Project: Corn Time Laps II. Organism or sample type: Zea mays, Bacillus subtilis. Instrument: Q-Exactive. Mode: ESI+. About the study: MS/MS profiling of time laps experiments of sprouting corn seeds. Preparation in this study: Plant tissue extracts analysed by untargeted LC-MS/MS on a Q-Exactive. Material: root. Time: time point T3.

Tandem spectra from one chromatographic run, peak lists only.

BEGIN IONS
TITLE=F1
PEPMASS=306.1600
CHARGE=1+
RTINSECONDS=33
306.1572 100
179.0947 24
154.0860 19
288.1462 11
197.1287 10
136.0521 6
283.0589 3
153.0783 2
110.0960 2
270.1806 2
301.0693 2
258.8687 1
108.9781 1
204.8284 1
END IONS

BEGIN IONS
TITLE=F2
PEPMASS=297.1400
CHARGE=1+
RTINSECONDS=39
132.1019 100
297.1440 48
88.0757 20
176.7858 1
END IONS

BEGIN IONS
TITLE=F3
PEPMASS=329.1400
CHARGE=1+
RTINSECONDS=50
126.0913 100
215.0597 26
196.0874 21
END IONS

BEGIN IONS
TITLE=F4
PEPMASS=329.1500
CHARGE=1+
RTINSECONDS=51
329.1481 100
126.0912 21
324.2560 5
303.8109 5
158.0584 5
136.1622 4
138.0538 4
160.1392 4
117.9438 4
75.9230 3
END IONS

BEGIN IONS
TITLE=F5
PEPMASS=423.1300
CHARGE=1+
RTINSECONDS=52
379.1431 100
320.0700 77
127.0327 46
125.0167 43
166.0504 26
126.0247 8
353.6944 6
133.8839 6
126.8315 5
END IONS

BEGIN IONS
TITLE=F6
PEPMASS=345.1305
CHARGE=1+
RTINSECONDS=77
345.1301 100
302.1242 14
259.1182 12
132.0443 10
END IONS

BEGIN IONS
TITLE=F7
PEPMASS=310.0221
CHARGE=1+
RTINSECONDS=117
84.9598 100
102.9701 20
240.0181 20
258.0281 12
296.0066 8
162.9912 7
268.0128 7
120.9808 4
194.0132 4
222.0058 2
212.0232 2
209.0158 2
135.9792 2
112.0743 2
END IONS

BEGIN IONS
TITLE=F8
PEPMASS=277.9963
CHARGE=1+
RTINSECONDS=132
84.9598 100
102.9702 19
120.9807 8
277.9968 6
240.0180 3
171.1256 2
258.0289 2
268.0110 2
123.1169 1
194.0126 1
258.1706 1
END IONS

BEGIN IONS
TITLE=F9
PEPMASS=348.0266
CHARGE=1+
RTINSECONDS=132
209.9849 100
239.9951 50
255.9900 49
265.9743 45
181.9899 43
237.9796 31
306.9993 22
151.9794 21
212.9850 17
212.0008 17
221.9840 17
325.0126 14
283.9840 11
230.9950 8
END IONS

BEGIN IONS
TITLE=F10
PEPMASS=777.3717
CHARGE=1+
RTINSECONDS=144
166.0499 100
167.0534 30
194.0448 19
168.0551 11
195.0486 8
226.0715 6
123.0440 5
196.0502 4
95.0493 3
227.0739 3
110.0599 3
122.0600 3
447.3456 2
138.0548 2
END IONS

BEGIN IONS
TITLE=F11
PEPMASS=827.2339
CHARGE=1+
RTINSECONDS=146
409.0980 100
379.0876 36
185.0421 33
440.1162 27
231.0475 27
246.0371 25
169.0471 20
157.0473 15
230.0425 12
97.0260 12
141.0521 11
113.0209 11
127.0365 10
410.1066 10
END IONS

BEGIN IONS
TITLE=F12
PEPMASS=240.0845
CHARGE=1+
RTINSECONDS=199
172.0968 100
87.0441 72
158.0813 31
240.0832 16
END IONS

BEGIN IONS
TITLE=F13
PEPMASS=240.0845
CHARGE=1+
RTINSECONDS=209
172.0969 100
87.0440 79
158.0813 27
240.0835 18
86.0601 2
END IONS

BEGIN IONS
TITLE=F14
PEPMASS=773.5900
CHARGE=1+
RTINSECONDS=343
219.1744 100
773.5870 93
184.0733 32
203.1429 9
163.1118 7
185.0773 3
86.0964 2
490.1676 2
104.1391 2
511.3533 2
509.3435 2
466.5074 2
END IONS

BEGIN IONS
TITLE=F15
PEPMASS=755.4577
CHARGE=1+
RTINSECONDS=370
755.4602 100
475.2210 20
156.9638 18
325.2103 17
453.2353 12
124.9371 4
196.9936 3
307.9162 3
222.9248 2
383.4076 2
177.8341 2
219.1712 2
END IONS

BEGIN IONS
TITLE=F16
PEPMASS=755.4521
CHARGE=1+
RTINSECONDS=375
755.4593 100
475.2182 25
325.2130 21
156.9638 19
453.2367 11
124.9375 4
600.5038 4
196.9954 4
295.1701 3
404.9466 2
293.0556 2
80.0291 2
81.0702 2
END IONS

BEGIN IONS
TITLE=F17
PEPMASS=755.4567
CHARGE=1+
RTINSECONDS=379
755.4600 100
325.2115 25
475.2182 24
156.9639 20
453.2366 13
124.9376 5
736.7242 3
221.9813 3
END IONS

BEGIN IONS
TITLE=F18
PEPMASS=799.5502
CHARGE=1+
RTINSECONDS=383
731.4604 100
475.2192 11
156.9644 10
519.2888 8
521.3068 8
573.9733 8
407.6572 6
262.2534 6
453.2375 6
184.0735 5
390.9197 5
231.8794 4
END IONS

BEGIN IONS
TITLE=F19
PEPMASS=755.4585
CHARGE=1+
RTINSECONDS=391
755.4603 100
475.2195 26
325.2119 24
156.9637 19
453.2367 18
196.9960 8
124.9382 3
562.9216 2
600.8318 2
385.8887 2
205.9114 2
400.1444 2
185.1968 2
79.0404 2
END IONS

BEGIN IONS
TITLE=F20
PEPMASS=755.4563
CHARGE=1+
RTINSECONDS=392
755.4612 100
475.2178 28
325.2108 28
156.9638 20
453.2376 15
196.9960 4
124.9370 3
615.1985 2
203.7864 2
192.8189 2
END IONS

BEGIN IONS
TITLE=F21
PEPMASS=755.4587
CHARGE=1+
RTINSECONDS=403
755.4586 100
325.2113 32
156.9640 28
475.2190 21
453.2366 16
196.9946 5
124.9375 5
386.4637 3
250.2470 3
682.2915 3
318.0846 3
468.4994 2
216.1249 2
539.5838 2
END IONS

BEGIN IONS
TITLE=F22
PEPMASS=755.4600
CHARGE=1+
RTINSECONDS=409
755.4596 100
325.2112 28
475.2193 25
156.9634 22
453.2346 14
196.9952 5
124.9375 3
600.5049 3
657.9999 3
504.4493 3
707.9663 2
315.1029 2
276.3256 2
380.1808 2
END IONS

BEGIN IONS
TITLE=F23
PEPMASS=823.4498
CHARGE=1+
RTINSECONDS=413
755.4600 100
325.2112 21
475.2189 19
156.9638 11
762.4995 6
737.4150 6
453.2374 6
559.9422 5
753.3204 5
222.8577 5
124.9374 5
140.8482 4
END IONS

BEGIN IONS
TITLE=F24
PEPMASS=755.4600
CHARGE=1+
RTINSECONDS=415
755.4596 100
475.2200 24
325.2115 23
156.9640 14
453.2387 13
196.9942 4
124.9371 3
81.0701 2
250.0247 2
392.9843 2
131.8651 2
263.9890 2
82.9051 2
END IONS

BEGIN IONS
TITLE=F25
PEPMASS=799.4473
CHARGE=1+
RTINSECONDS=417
731.4597 100
475.2179 13
453.2378 13
301.2102 13
156.9641 8
325.2118 4
451.2218 4
404.1416 4
212.1514 4
210.9092 3
254.8403 3
90.0387 3
END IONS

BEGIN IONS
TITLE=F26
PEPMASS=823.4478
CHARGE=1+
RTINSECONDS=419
755.4598 100
278.1378 19
250.1440 16
453.2356 15
325.2103 10
475.2181 10
322.1272 9
340.1393 6
511.9482 5
196.9949 5
425.1499 5
386.2561 5
267.7801 5
203.1538 5
END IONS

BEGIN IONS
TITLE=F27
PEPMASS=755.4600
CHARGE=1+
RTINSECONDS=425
755.4598 100
156.9640 27
475.2192 26
325.2126 24
453.2368 16
196.9956 8
124.9374 7
600.5009 3
448.4991 2
550.2548 2
110.1349 2
END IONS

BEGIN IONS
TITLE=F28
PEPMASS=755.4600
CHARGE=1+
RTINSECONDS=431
755.4601 100
325.2110 26
475.2175 22
453.2380 10
124.9371 7
196.9965 7
148.9213 2
81.0696 2
88.9235 2
END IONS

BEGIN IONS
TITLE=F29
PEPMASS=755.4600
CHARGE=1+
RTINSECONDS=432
755.4600 100
325.2119 30
475.2192 28
156.9639 20
453.2346 14
196.9960 4
124.9379 4
420.7576 2
235.7559 2
110.9315 2
END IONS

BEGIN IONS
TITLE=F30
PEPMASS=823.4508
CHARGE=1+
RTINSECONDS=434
755.4608 100
325.2107 25
475.2191 14
156.9638 7
223.8938 7
528.5992 7
453.2372 7
722.2905 7
609.8345 6
77.8978 5
END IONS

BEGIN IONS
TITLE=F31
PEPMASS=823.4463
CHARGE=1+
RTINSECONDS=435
755.4600 100
156.9639 11
475.2181 11
325.2111 10
771.2027 7
524.3721 6
619.8094 6
722.0735 5
133.8575 5
END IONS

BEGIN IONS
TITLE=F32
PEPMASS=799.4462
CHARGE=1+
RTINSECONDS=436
731.4595 100
156.9635 12
451.2197 12
475.2205 5
626.4227 4
266.3237 3
375.8585 3
END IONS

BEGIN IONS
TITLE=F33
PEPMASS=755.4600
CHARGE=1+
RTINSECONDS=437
755.4600 100
325.2117 29
475.2215 25
156.9636 20
453.2379 14
124.9375 7
196.9957 4
600.5121 3
256.0143 2
632.6686 2
79.0121 1
END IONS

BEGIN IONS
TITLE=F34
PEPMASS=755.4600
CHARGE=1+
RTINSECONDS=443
755.4595 100
475.2201 28
325.2107 24
156.9638 17
453.2371 13
124.9376 7
196.9943 3
248.0609 2
384.1234 2
121.8368 2
79.9422 2
END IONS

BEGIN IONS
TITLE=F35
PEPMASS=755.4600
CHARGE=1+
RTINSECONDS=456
755.4605 100
475.2182 25
325.2112 23
156.9639 21
453.2396 18
687.4496 18
196.9957 10
124.9376 5
332.3225 3
475.9427 3
447.1684 3
365.9530 2
437.8610 2
109.8799 2
END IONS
